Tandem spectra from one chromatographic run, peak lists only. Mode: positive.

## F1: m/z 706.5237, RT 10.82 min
No.	M/Z	Abund
1	87.043	6
2	111.108	6
3	135.114	5
4	141.058	6
5	165.116	6
6	179.104	6
7	181.051	5
8	184.008	5
9	184.073	100
10	185.077	24
11	186.077	6
12	200.115	6
13	240.161	9
14	241.161	5
15	260.070	7
16	302.922	5
17	306.136	9
18	369.021	6
19	383.281	6
20	423.263	6
21	435.455	6
22	443.804	6
23	466.229	5
24	482.272	10
25	483.263	8
26	530.401	6
27	576.392	9
28	594.398	20
29	595.398	8
30	596.410	8
31	605.528	8
32	641.493	13
33	702.511	18
34	703.513	7
35	704.655	7
36	706.524	79

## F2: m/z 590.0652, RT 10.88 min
No.	M/Z	Abund
1	117.091	22
2	130.162	9
3	165.175	9
4	181.949	10
5	186.126	12
6	195.116	10
7	215.145	25
8	216.062	10
9	229.142	13
10	236.238	12
11	244.164	13
12	254.079	10
13	259.106	11
14	273.186	11
15	282.226	10
16	291.222	17
17	327.340	10
18	380.341	9
19	388.181	10
20	531.235	9
21	537.429	10
22	543.775	10
23	545.350	10
24	576.568	17
25	582.689	9
26	586.505	12
27	587.329	9
28	587.385	12
29	587.432	21
30	587.548	100
31	588.399	9
32	588.443	9
33	588.554	45
34	590.056	14

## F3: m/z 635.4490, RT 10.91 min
No.	M/Z	Abund
1	105.078	6
2	140.109	5
3	155.072	5
4	158.965	6
5	181.081	4
6	193.905	4
7	199.178	4
8	211.094	6
9	250.244	8
10	252.262	8
11	253.101	4
12	253.275	6
13	255.275	5
14	264.269	15
15	265.272	14
16	276.234	4
17	278.279	4
18	285.119	5
19	297.067	5
20	311.319	4
21	312.818	6
22	323.301	6
23	367.336	4
24	409.174	4
25	409.203	4
26	421.998	5
27	521.306	15
28	522.311	5
29	523.321	26
30	553.396	7
31	568.355	5
32	617.603	5
33	632.557	5
34	632.937	4
35	633.435	45
36	635.448	100

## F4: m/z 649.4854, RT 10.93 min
No.	M/Z	Abund
1	121.065	10
2	132.102	10
3	162.904	10
4	190.122	28
5	191.141	10
6	211.207	10
7	235.133	15
8	245.117	24
9	250.250	12
10	252.267	11
11	263.257	10
12	264.268	100
13	265.274	29
14	282.278	27
15	286.143	54
16	288.151	10
17	304.152	18
18	305.157	12
19	322.168	15
20	332.224	10
21	350.159	12
22	378.227	27
23	378.375	11
24	379.235	27
25	406.224	17
26	407.225	12
27	424.224	14
28	434.300	16
29	462.281	12
30	490.357	13
31	589.475	12
32	604.952	11
33	632.615	10
34	646.646	11
35	647.441	34
36	649.487	12

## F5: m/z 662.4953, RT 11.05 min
No.	M/Z	Abund
1	111.121	5
2	138.825	5
3	153.095	7
4	218.917	6
5	229.100	7
6	234.073	6
7	249.181	8
8	262.255	6
9	264.266	12
10	266.281	6
11	275.158	7
12	295.274	9
13	300.295	7
14	337.193	11
15	376.235	7
16	391.214	6
17	412.241	7
18	420.308	14
19	439.031	7
20	439.244	6
21	444.428	7
22	461.430	5
23	478.347	6
24	498.293	7
25	549.300	5
26	550.374	33
27	551.369	9
28	552.384	6
29	591.189	7
30	601.441	6
31	607.389	6
32	648.580	6
33	659.559	7
34	660.444	6
35	660.644	10
36	662.497	100

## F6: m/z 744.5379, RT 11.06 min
No.	M/Z	Abund
1	87.042	12
2	117.093	12
3	125.010	9
4	153.051	12
5	184.068	12
6	184.086	10
7	202.123	9
8	247.243	12
9	289.242	9
10	304.152	9
11	318.195	12
12	333.277	10
13	363.255	10
14	377.261	11
15	391.281	12
16	393.234	9
17	506.934	14
18	572.200	10
19	599.503	10
20	600.507	17
21	603.532	9
22	604.544	15
23	605.557	12
24	617.500	11
25	626.133	10
26	632.416	11
27	634.416	9
28	675.497	10
29	684.510	11
30	685.520	11
31	688.510	17
32	699.418	12
33	699.808	9
34	739.603	10
35	742.513	15
36	744.539	100

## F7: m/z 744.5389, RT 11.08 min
No.	M/Z	Abund
1	109.102	7
2	115.076	9
3	131.085	7
4	165.014	7
5	174.007	7
6	197.122	7
7	207.136	8
8	221.152	6
9	232.128	7
10	251.103	7
11	253.114	7
12	260.131	7
13	269.099	7
14	270.099	8
15	291.134	7
16	291.216	6
17	332.146	11
18	334.177	8
19	358.226	10
20	362.308	7
21	376.300	9
22	391.293	8
23	408.155	6
24	537.524	8
25	575.389	8
26	577.231	7
27	605.547	15
28	606.534	7
29	632.415	10
30	680.538	7
31	684.523	12
32	687.559	7
33	699.433	8
34	700.425	13
35	742.527	40
36	744.536	100

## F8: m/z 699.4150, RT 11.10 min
No.	M/Z	Abund
1	87.046	3
2	96.115	1
3	101.058	1
4	112.127	2
5	135.116	1
6	149.108	1
7	184.073	11
8	211.091	1
9	264.265	1
10	274.145	1
11	276.197	2
12	311.305	1
13	312.294	2
14	318.263	1
15	322.975	2
16	339.321	1
17	367.290	1
18	371.259	1
19	395.172	1
20	395.320	1
21	398.209	1
22	408.272	2
23	448.297	1
24	451.252	2
25	467.308	2
26	475.018	1
27	503.347	1
28	555.524	1
29	629.326	1
30	633.497	2
31	670.542	2
32	671.598	1
33	680.493	2
34	684.455	2
35	697.758	1
36	699.416	100

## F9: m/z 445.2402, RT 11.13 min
No.	M/Z	Abund
1	85.070	25
2	172.033	7
3	191.177	11
4	217.088	10
5	224.091	10
6	260.157	17
7	295.188	16
8	301.147	18
9	301.202	7
10	325.265	18
11	341.188	16
12	347.283	7
13	353.224	14
14	384.138	8
15	399.235	20
16	399.288	13
17	400.253	5
18	425.155	17
19	426.373	11
20	442.348	9
21	443.251	7
22	443.326	12
23	445.244	100

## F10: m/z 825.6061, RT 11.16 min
No.	M/Z	Abund
1	185.118	18
2	221.075	18
3	229.136	23
4	260.165	31
5	261.180	19
6	272.962	16
7	280.182	21
8	288.159	30
9	295.121	16
10	314.141	18
11	319.164	17
12	333.146	17
13	334.166	95
14	334.197	16
15	345.216	18
16	350.158	19
17	351.233	18
18	352.175	63
19	353.175	22
20	353.181	19
21	458.254	18
22	462.930	23
23	477.328	33
24	482.302	18
25	487.363	38
26	522.306	18
27	558.333	17
28	610.464	18
29	649.495	16
30	661.443	19
31	710.556	21
32	718.457	19
33	761.484	18
34	761.608	21
35	770.560	30
36	825.599	100

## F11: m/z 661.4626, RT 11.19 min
No.	M/Z	Abund
1	87.041	10
2	151.105	8
3	164.106	9
4	183.133	9
5	207.142	11
6	208.150	10
7	212.097	11
8	216.138	9
9	242.165	9
10	242.283	13
11	264.271	12
12	265.264	10
13	272.205	8
14	297.217	8
15	317.239	11
16	352.255	12
17	369.361	10
18	395.215	11
19	477.322	19
20	478.328	10
21	479.265	13
22	479.339	9
23	491.333	11
24	496.254	8
25	507.328	9
26	523.474	10
27	536.121	8
28	549.334	22
29	549.389	10
30	563.493	11
31	605.524	8
32	642.444	9
33	658.441	11
34	659.473	21
35	659.512	10
36	661.466	100

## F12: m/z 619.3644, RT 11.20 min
No.	M/Z	Abund
1	102.036	26
2	107.085	27
3	109.106	25
4	133.984	27
5	177.009	24
6	187.123	26
7	199.096	32
8	216.939	33
9	228.977	22
10	245.938	29
11	264.263	100
12	275.022	35
13	282.278	42
14	293.248	29
15	301.230	27
16	313.940	22
17	339.284	25
18	362.308	24
19	370.757	24
20	374.225	28
21	396.283	21
22	415.977	31
23	453.162	23
24	453.247	23
25	466.272	30
26	475.991	28
27	477.995	28
28	497.295	32
29	539.997	42
30	559.519	22
31	560.911	23
32	602.466	23
33	616.494	23
34	617.567	44
35	617.619	26
36	619.369	86

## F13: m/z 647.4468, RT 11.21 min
No.	M/Z	Abund
1	121.065	7
2	149.058	10
3	193.050	11
4	195.064	15
5	211.061	24
6	213.075	53
7	214.080	10
8	222.159	9
9	232.086	7
10	252.268	15
11	262.256	8
12	263.134	7
13	264.269	69
14	265.271	12
15	282.281	17
16	286.133	7
17	290.151	7
18	347.164	7
19	378.231	10
20	423.194	9
21	424.196	8
22	425.204	9
23	475.304	19
24	476.297	12
25	477.314	13
26	477.324	7
27	487.318	8
28	535.315	54
29	536.327	13
30	537.341	10
31	587.414	15
32	588.432	10
33	589.440	16
34	589.530	8
35	644.640	10
36	647.449	100

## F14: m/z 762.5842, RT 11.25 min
No.	M/Z	Abund
1	82.942	15
2	117.093	19
3	131.105	16
4	142.904	13
5	159.065	16
6	164.003	27
7	184.073	100
8	185.088	13
9	194.999	14
10	200.115	16
11	211.062	18
12	219.099	15
13	297.271	13
14	306.142	17
15	312.216	16
16	339.291	15
17	362.198	14
18	372.182	13
19	408.207	17
20	435.194	14
21	437.262	14
22	441.211	13
23	492.554	18
24	522.337	14
25	568.420	20
26	601.544	16
27	602.406	15
28	603.513	13
29	630.422	14
30	643.514	18
31	650.472	20
32	718.403	16
33	760.200	14
34	760.495	14
35	760.534	21
36	760.579	32

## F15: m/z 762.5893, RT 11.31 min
No.	M/Z	Abund
1	86.096	32
2	102.130	16
3	104.117	14
4	108.085	17
5	117.091	18
6	157.127	14
7	165.919	14
8	184.075	100
9	195.100	20
10	218.932	20
11	233.235	17
12	281.138	15
13	315.213	17
14	319.112	18
15	345.179	15
16	379.214	14
17	413.207	17
18	505.262	16
19	523.102	14
20	541.302	14
21	630.383	15
22	637.455	18
23	641.523	23
24	642.514	21
25	645.511	14
26	650.462	31
27	651.491	15
28	653.744	14
29	695.016	16
30	703.494	15
31	721.385	19
32	759.514	19
33	759.676	14
34	760.484	16
35	760.583	18
36	762.587	66

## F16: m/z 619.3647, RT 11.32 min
No.	M/Z	Abund
1	74.105	17
2	97.105	22
3	98.103	20
4	115.080	24
5	158.968	15
6	191.127	19
7	204.140	26
8	208.962	15
9	216.123	19
10	224.094	15
11	248.050	19
12	250.146	15
13	259.119	20
14	263.831	19
15	264.269	84
16	282.273	16
17	311.953	21
18	320.315	19
19	330.011	16
20	340.350	15
21	348.292	17
22	367.301	16
23	413.352	19
24	473.282	16
25	476.996	18
26	477.988	16
27	486.472	16
28	493.260	16
29	509.242	21
30	539.999	60
31	557.906	17
32	573.370	24
33	585.115	18
34	616.574	50
35	617.419	25
36	619.367	100

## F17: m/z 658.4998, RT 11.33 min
No.	M/Z	Abund
1	97.064	8
2	106.963	8
3	111.112	10
4	179.068	10
5	181.086	8
6	193.084	7
7	213.167	8
8	225.080	14
9	226.074	8
10	253.094	7
11	268.990	8
12	276.165	13
13	308.194	8
14	349.268	8
15	380.314	8
16	432.235	29
17	433.241	11
18	483.390	8
19	489.311	9
20	533.335	8
21	544.359	33
22	545.365	16
23	546.370	34
24	548.555	7
25	549.329	14
26	570.582	9
27	571.562	7
28	598.481	7
29	601.431	9
30	644.450	10
31	655.497	10
32	655.926	11
33	656.490	70
34	656.555	9
35	656.955	7
36	658.500	100

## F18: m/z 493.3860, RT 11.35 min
No.	M/Z	Abund
1	140.966	4
2	151.092	4
3	184.951	4
4	190.866	5
5	223.128	6
6	242.289	8
7	251.134	7
8	255.303	4
9	260.160	5
10	260.227	6
11	263.012	6
12	265.270	6
13	267.804	5
14	268.338	6
15	269.134	9
16	270.140	8
17	281.191	5
18	289.177	4
19	303.875	5
20	318.794	4
21	322.171	6
22	330.813	6
23	344.167	6
24	379.750	7
25	380.124	4
26	381.259	66
27	382.264	19
28	396.180	4
29	409.264	6
30	420.267	6
31	433.338	4
32	441.203	4
33	444.839	4
34	452.320	4
35	490.460	5
36	493.382	100

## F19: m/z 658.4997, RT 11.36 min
No.	M/Z	Abund
1	105.037	2
2	135.075	2
3	157.061	2
4	192.115	2
5	199.941	2
6	213.152	2
7	225.075	11
8	227.093	2
9	235.139	2
10	250.973	2
11	255.119	2
12	258.173	2
13	262.142	2
14	264.264	3
15	272.244	2
16	307.231	2
17	308.326	2
18	320.108	2
19	378.815	2
20	409.376	2
21	414.230	2
22	417.299	3
23	432.234	13
24	434.249	4
25	544.362	15
26	545.365	4
27	545.704	3
28	546.373	16
29	546.438	2
30	547.380	8
31	549.335	3
32	601.447	2
33	654.913	3
34	655.480	3
35	656.484	60
36	658.501	100

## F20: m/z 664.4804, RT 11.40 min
No.	M/Z	Abund
1	87.045	10
2	97.103	12
3	105.068	10
4	149.108	10
5	189.064	10
6	207.070	11
7	213.158	10
8	224.952	10
9	225.078	34
10	225.107	10
11	226.951	10
12	227.090	12
13	243.087	11
14	245.097	10
15	262.136	12
16	264.267	11
17	276.158	19
18	279.202	10
19	288.187	10
20	383.215	10
21	427.322	11
22	489.322	10
23	490.322	16
24	549.341	19
25	550.337	20
26	551.352	22
27	601.439	20
28	602.446	12
29	603.455	13
30	604.452	12
31	624.458	9
32	660.509	11
33	661.462	100
34	662.468	95
35	662.638	15
36	664.488	28

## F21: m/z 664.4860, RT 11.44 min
No.	M/Z	Abund
1	111.079	17
2	134.090	14
3	181.084	16
4	200.952	17
5	207.070	15
6	222.164	15
7	225.079	36
8	226.082	23
9	227.092	38
10	228.096	14
11	243.089	18
12	246.977	15
13	260.186	16
14	264.268	17
15	266.070	16
16	269.244	14
17	315.294	16
18	346.243	19
19	353.169	17
20	361.208	14
21	377.195	16
22	383.328	18
23	437.295	15
24	523.481	21
25	549.338	18
26	549.379	19
27	551.744	16
28	601.444	47
29	602.445	22
30	603.456	23
31	641.325	15
32	655.117	16
33	660.475	18
34	661.465	79
35	662.466	100
36	664.493	43

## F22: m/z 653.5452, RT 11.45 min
No.	M/Z	Abund
1	105.074	8
2	145.137	7
3	165.065	7
4	172.111	9
5	190.123	7
6	192.137	29
7	193.140	12
8	201.135	7
9	208.132	7
10	209.117	7
11	210.153	7
12	216.109	7
13	218.116	8
14	225.074	15
15	226.948	7
16	236.128	14
17	236.947	8
18	240.143	7
19	254.218	8
20	258.157	7
21	264.123	100
22	265.124	16
23	265.272	12
24	274.182	7
25	276.151	6
26	282.126	6
27	284.288	10
28	287.149	7
29	301.171	7
30	356.993	7
31	375.302	10
32	376.378	7
33	434.244	12
34	544.358	14
35	546.372	18
36	649.299	8

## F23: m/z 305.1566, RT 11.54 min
No.	M/Z	Abund
1	64.987	11
2	73.989	11
3	93.058	17
4	108.091	12
5	119.074	8
6	125.019	13
7	128.046	7
8	146.060	37
9	147.067	14
10	148.096	16
11	148.986	5
12	149.064	11
13	162.106	6
14	174.052	10
15	175.062	100
16	176.070	11
17	186.045	9
18	188.073	6
19	189.069	14
20	191.059	11
21	202.087	29
22	203.093	8
23	216.111	9
24	227.086	13
25	230.118	11
26	286.179	30
27	303.213	13
28	305.156	16

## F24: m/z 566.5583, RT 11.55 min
No.	M/Z	Abund
1	72.054	9
2	97.101	12
3	133.095	10
4	157.166	9
5	196.017	10
6	219.114	11
7	242.914	10
8	255.246	8
9	264.269	100
10	265.271	19
11	267.268	11
12	272.188	11
13	281.291	15
14	282.280	54
15	282.339	10
16	283.279	26
17	284.298	17
18	299.303	9
19	301.306	13
20	309.331	11
21	310.309	42
22	315.104	12
23	323.114	9
24	327.334	9
25	329.344	8
26	338.358	9
27	365.129	11
28	481.356	12
29	524.317	11
30	526.422	10
31	563.363	8
32	563.413	9
33	564.414	9
34	564.518	20
35	564.664	10
36	566.566	10

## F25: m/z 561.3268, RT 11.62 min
No.	M/Z	Abund
1	105.003	19
2	109.100	13
3	118.925	10
4	139.071	20
5	166.850	8
6	254.130	13
7	264.268	65
8	265.270	15
9	279.136	11
10	280.263	10
11	282.291	21
12	283.169	17
13	284.291	12
14	299.312	18
15	301.172	17
16	309.127	15
17	310.312	16
18	337.106	9
19	340.168	12
20	394.221	16
21	428.318	13
22	454.434	8
23	458.281	10
24	468.228	12
25	469.326	11
26	504.289	10
27	515.328	21
28	516.317	17
29	518.295	9
30	521.431	8
31	536.863	15
32	545.502	11
33	559.385	100
34	559.517	37
35	559.585	8
36	561.326	94

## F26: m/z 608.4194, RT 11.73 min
No.	M/Z	Abund
1	150.126	3
2	176.077	4
3	211.106	5
4	252.272	3
5	279.232	3
6	282.273	3
7	383.309	3
8	385.784	3
9	402.273	3
10	403.925	4
11	430.344	4
12	432.735	3
13	475.324	3
14	484.295	3
15	513.859	2
16	533.000	5
17	568.980	3
18	570.503	3
19	573.575	2
20	578.866	3
21	589.388	3
22	597.664	2
23	604.653	3
24	605.389	2
25	605.455	2
26	606.400	2
27	606.497	3
28	606.546	4
29	608.418	100

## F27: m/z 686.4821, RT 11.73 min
No.	M/Z	Abund
1	81.068	12
2	101.073	16
3	113.061	13
4	123.119	14
5	133.086	17
6	135.121	16
7	138.060	12
8	151.151	14
9	178.047	17
10	191.055	31
11	220.089	11
12	223.232	13
13	247.243	15
14	276.247	13
15	283.265	14
16	289.156	12
17	290.172	47
18	291.226	11
19	323.182	13
20	335.312	15
21	341.014	12
22	355.069	12
23	356.073	16
24	359.031	27
25	359.062	17
26	359.197	15
27	360.362	13
28	361.046	22
29	399.326	100
30	400.325	44
31	419.257	12
32	430.109	12
33	460.291	11
34	549.488	12
35	642.494	12
36	686.479	77

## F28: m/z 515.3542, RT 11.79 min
No.	M/Z	Abund
1	109.112	13
2	124.087	11
3	189.113	7
4	213.112	11
5	217.200	12
6	233.202	10
7	234.113	10
8	235.231	11
9	256.263	9
10	257.266	13
11	263.244	13
12	264.733	14
13	274.176	10
14	283.259	8
15	284.294	11
16	315.714	9
17	332.178	9
18	336.803	9
19	381.797	11
20	382.294	6
21	413.247	7
22	417.229	9
23	422.296	9
24	444.798	8
25	459.255	8
26	469.335	17
27	470.321	6
28	471.200	9
29	471.300	8
30	498.236	6
31	498.431	8
32	505.387	14
33	512.422	9
34	512.528	25
35	513.401	13
36	515.353	100

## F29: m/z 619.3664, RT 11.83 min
No.	M/Z	Abund
1	109.104	24
2	117.091	24
3	120.041	19
4	131.035	22
5	154.903	20
6	178.161	23
7	203.068	17
8	206.890	21
9	217.077	19
10	237.991	17
11	260.144	23
12	264.272	17
13	265.270	20
14	282.272	17
15	283.309	22
16	310.992	17
17	351.210	27
18	365.265	26
19	366.075	17
20	393.955	27
21	418.993	21
22	420.793	18
23	475.983	25
24	503.297	17
25	524.361	19
26	540.005	44
27	560.500	19
28	573.370	36
29	574.349	22
30	576.501	17
31	602.036	24
32	616.574	17
33	617.431	21
34	617.508	20
35	617.585	29
36	619.367	100

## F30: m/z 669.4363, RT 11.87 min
No.	M/Z	Abund
1	121.098	19
2	146.089	26
3	157.128	24
4	200.121	25
5	203.156	38
6	217.176	21
7	229.131	33
8	260.966	20
9	274.146	22
10	276.211	29
11	283.282	21
12	311.290	20
13	314.261	26
14	321.270	21
15	341.191	21
16	351.266	23
17	386.397	24
18	399.366	25
19	400.318	23
20	416.227	20
21	437.208	21
22	441.279	22
23	488.328	20
24	510.090	22
25	561.043	23
26	586.429	38
27	591.406	21
28	604.482	21
29	604.501	20
30	617.795	23
31	652.586	22
32	666.446	21
33	666.635	20
34	667.602	27
35	667.676	34
36	669.439	100

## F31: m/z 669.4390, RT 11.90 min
No.	M/Z	Abund
1	81.076	13
2	87.047	15
3	137.057	16
4	149.133	9
5	175.076	10
6	191.058	10
7	203.124	13
8	233.168	9
9	247.240	10
10	252.276	12
11	253.094	12
12	264.261	9
13	273.190	12
14	274.141	24
15	275.155	12
16	276.159	50
17	277.176	11
18	283.266	11
19	295.189	9
20	305.107	10
21	312.017	10
22	329.210	9
23	383.274	9
24	387.183	11
25	399.327	22
26	399.380	10
27	500.995	12
28	535.988	12
29	560.384	11
30	572.470	9
31	574.375	10
32	603.848	12
33	604.493	9
34	617.904	13
35	666.600	9
36	669.438	100

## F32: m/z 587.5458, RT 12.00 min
No.	M/Z	Abund
1	130.169	8
2	135.077	9
3	158.965	7
4	179.997	9
5	191.180	8
6	201.159	9
7	203.119	12
8	207.104	9
9	238.173	7
10	283.193	13
11	295.079	7
12	346.791	10
13	346.987	11
14	362.199	8
15	370.987	11
16	371.171	10
17	407.172	8
18	418.262	26
19	428.244	8
20	444.160	11
21	474.313	15
22	474.412	8
23	475.312	17
24	502.433	12
25	521.380	8
26	530.363	11
27	531.130	7
28	531.240	12
29	531.359	10
30	545.347	10
31	584.558	7
32	584.630	7
33	585.356	7
34	585.532	100
35	587.550	58

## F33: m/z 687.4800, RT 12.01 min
No.	M/Z	Abund
1	135.123	27
2	137.062	30
3	173.153	29
4	175.055	24
5	177.162	24
6	188.097	29
7	205.201	32
8	209.143	28
9	242.280	38
10	248.244	50
11	269.153	28
12	272.205	24
13	273.166	30
14	276.158	42
15	277.163	23
16	285.179	24
17	289.174	28
18	290.179	34
19	305.197	30
20	394.868	24
21	399.327	100
22	400.342	24
23	401.333	47
24	413.342	25
25	415.258	24
26	445.347	24
27	498.267	29
28	539.325	26
29	549.491	40
30	554.976	24
31	605.514	24
32	617.523	25
33	646.415	28
34	684.469	24
35	685.434	59
36	687.475	96

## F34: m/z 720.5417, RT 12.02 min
No.	M/Z	Abund
1	66.968	10
2	99.080	12
3	111.016	11
4	111.077	13
5	125.094	13
6	175.131	11
7	185.898	12
8	186.125	14
9	200.129	10
10	203.133	10
11	217.912	10
12	229.140	12
13	231.064	10
14	235.164	10
15	276.159	10
16	278.142	11
17	349.101	10
18	437.254	9
19	454.281	16
20	466.938	11
21	469.145	10
22	488.298	10
23	496.290	13
24	548.400	9
25	576.515	21
26	576.569	9
27	579.547	11
28	591.521	11
29	608.405	34
30	609.427	13
31	627.522	10
32	659.475	9
33	659.608	10
34	705.743	10
35	718.501	10
36	720.540	100

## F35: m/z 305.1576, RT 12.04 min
No.	M/Z	Abund
1	91.050	8
2	124.065	5
3	130.065	10
4	132.045	11
5	146.060	15
6	147.069	13
7	154.170	9
8	171.104	9
9	174.054	13
10	175.065	100
11	176.065	48
12	184.084	13
13	187.058	9
14	188.069	31
15	189.086	10
16	190.052	7
17	190.081	23
18	192.066	7
19	197.077	10
20	201.073	15
21	202.089	31
22	203.088	19
23	219.106	12
24	221.090	13
25	225.108	13
26	229.176	14
27	235.106	13
28	236.107	12
29	244.140	13
30	260.145	11
31	270.182	11
32	286.176	22
33	289.144	11
34	303.215	8

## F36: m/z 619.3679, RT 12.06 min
No.	M/Z	Abund
1	96.080	26
2	141.163	21
3	183.066	24
4	205.138	19
5	264.267	65
6	264.304	43
7	281.016	20
8	282.275	38
9	289.939	20
10	291.213	19
11	312.295	24
12	330.258	18
13	335.207	22
14	344.290	22
15	352.210	19
16	362.332	19
17	389.264	21
18	391.204	18
19	398.166	27
20	399.242	21
21	445.327	29
22	475.999	19
23	477.993	19
24	478.996	21
25	495.011	19
26	515.317	20
27	520.002	19
28	530.238	19
29	540.012	28
30	540.992	23
31	559.519	19
32	575.525	19
33	605.168	28
34	616.586	32
35	617.457	22
36	619.366	100

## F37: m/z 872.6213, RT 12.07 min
No.	M/Z	Abund
1	115.076	16
2	201.093	12
3	213.153	11
4	261.165	10
5	274.143	13
6	287.187	15
7	291.172	10
8	305.093	13
9	313.201	10
10	313.835	11
11	318.160	11
12	327.154	11
13	341.191	10
14	363.157	11
15	376.228	13
16	381.187	13
17	437.234	12
18	448.937	11
19	492.286	16
20	509.135	10
21	510.831	10
22	577.505	13
23	611.015	13
24	619.412	11
25	632.002	10
26	636.984	10
27	666.487	10
28	676.604	10
29	689.452	20
30	804.969	12
31	812.601	25
32	813.598	12
33	815.442	10
34	815.641	12
35	870.611	18
36	872.626	100

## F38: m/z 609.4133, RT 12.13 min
No.	M/Z	Abund
1	89.058	15
2	96.023	18
3	107.965	12
4	132.999	16
5	174.154	9
6	184.892	9
7	208.101	11
8	239.094	9
9	264.272	15
10	327.219	9
11	339.046	9
12	341.198	10
13	355.073	9
14	369.003	14
15	377.246	11
16	381.195	9
17	398.233	11
18	471.345	12
19	475.298	9
20	479.278	22
21	480.284	11
22	521.517	11
23	545.450	9
24	550.471	13
25	550.746	11
26	567.900	9
27	592.575	14
28	593.464	10
29	606.317	11
30	606.386	10
31	606.540	12
32	607.335	11
33	607.532	19
34	609.412	100

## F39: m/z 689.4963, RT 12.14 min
No.	M/Z	Abund
1	95.086	11
2	120.967	11
3	121.102	12
4	123.115	10
5	133.089	10
6	191.058	16
7	216.928	11
8	223.060	13
9	229.143	11
10	261.259	12
11	271.150	11
12	274.142	12
13	276.162	17
14	277.168	14
15	280.306	10
16	290.174	29
17	291.178	16
18	356.299	11
19	399.331	15
20	400.327	24
21	415.352	13
22	504.704	12
23	549.490	17
24	550.484	17
25	553.404	10
26	577.365	10
27	578.381	17
28	606.900	12
29	619.540	10
30	629.157	10
31	672.479	10
32	686.476	22
33	687.468	18
34	687.576	13
35	687.637	15
36	689.500	100

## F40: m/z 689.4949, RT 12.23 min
No.	M/Z	Abund
1	109.100	7
2	124.941	9
3	149.134	10
4	181.089	9
5	203.102	9
6	221.040	7
7	239.059	9
8	242.284	9
9	246.144	8
10	276.156	13
11	276.197	9
12	280.096	8
13	280.258	8
14	283.258	8
15	288.160	15
16	290.173	10
17	342.234	7
18	368.361	8
19	377.119	8
20	391.454	7
21	399.326	22
22	465.250	7
23	465.283	7
24	466.315	10
25	540.729	7
26	549.490	9
27	556.362	7
28	577.094	7
29	577.369	20
30	579.379	7
31	590.721	8
32	672.349	8
33	686.476	23
34	687.483	19
35	687.656	9
36	689.497	100

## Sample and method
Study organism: Homo sapiens
MS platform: maXis
Preparation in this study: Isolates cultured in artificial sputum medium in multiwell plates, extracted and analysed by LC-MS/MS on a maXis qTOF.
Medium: artificial sputum medium
Material: culture
Study: CF Strains ASM Media
Repository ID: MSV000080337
